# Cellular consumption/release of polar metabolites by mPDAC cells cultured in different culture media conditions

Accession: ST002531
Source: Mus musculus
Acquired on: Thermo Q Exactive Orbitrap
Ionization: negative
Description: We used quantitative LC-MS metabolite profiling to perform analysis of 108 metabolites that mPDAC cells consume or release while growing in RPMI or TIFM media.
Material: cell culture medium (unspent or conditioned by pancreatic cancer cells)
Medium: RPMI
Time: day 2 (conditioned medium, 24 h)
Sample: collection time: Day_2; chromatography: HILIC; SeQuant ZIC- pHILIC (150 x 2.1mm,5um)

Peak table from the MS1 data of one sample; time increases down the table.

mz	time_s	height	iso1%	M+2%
485.137	511	2.2e4	-	-
211.051	512	7.8e4	-	-
118.993	512	4.3e4	-	-
360.014	512	3.8e4	-	-
362.061	512	2.9e4	-	-
188.114	512	2.2e4	-	-
186.108	512	2.1e4	-	-
385.017	512	2.0e4	-	-
174.963	513	7.6e4	-	-
122.969	513	6.8e4	-	-
438.988	513	3.4e4	-	-
361.010	514	1.2e5	12	-
298.916	514	6.5e4	-	-
239.025	514	3.2e4	-	-
182.094	514	2.7e4	-	-
180.061	514	2.4e4	-	-
638.051	514	2.2e4	-	-
137.988	515	5.1e4	-	-
136.045	515	4.6e4	-	-
423.990	515	3.2e4	-	-
98.025	515	3.1e4	-	-
167.059	515	2.1e4	-	-
344.130	517	8.7e4	-	-
113.025	517	5.2e4	-	-
286.060	517	4.5e4	-	-
184.970	517	4.2e4	-	-
120.058	517	3.9e4	-	-
172.967	517	3.6e4	-	-
115.004	517	3.0e4	-	-
164.985	517	2.6e4	-	-
553.776	517	2.3e4	-	-
275.938	517	2.2e4	-	-
434.031	517	2.1e4	-	-
179.058	518	2.3e5	-	-
242.054	518	9.6e4	-	-
77.015	518	6.0e4	-	-
283.032	518	5.3e4	-	-
356.053	518	4.7e4	-	-
94.989	518	3.8e4	-	-
107.935	518	2.6e4	-	-
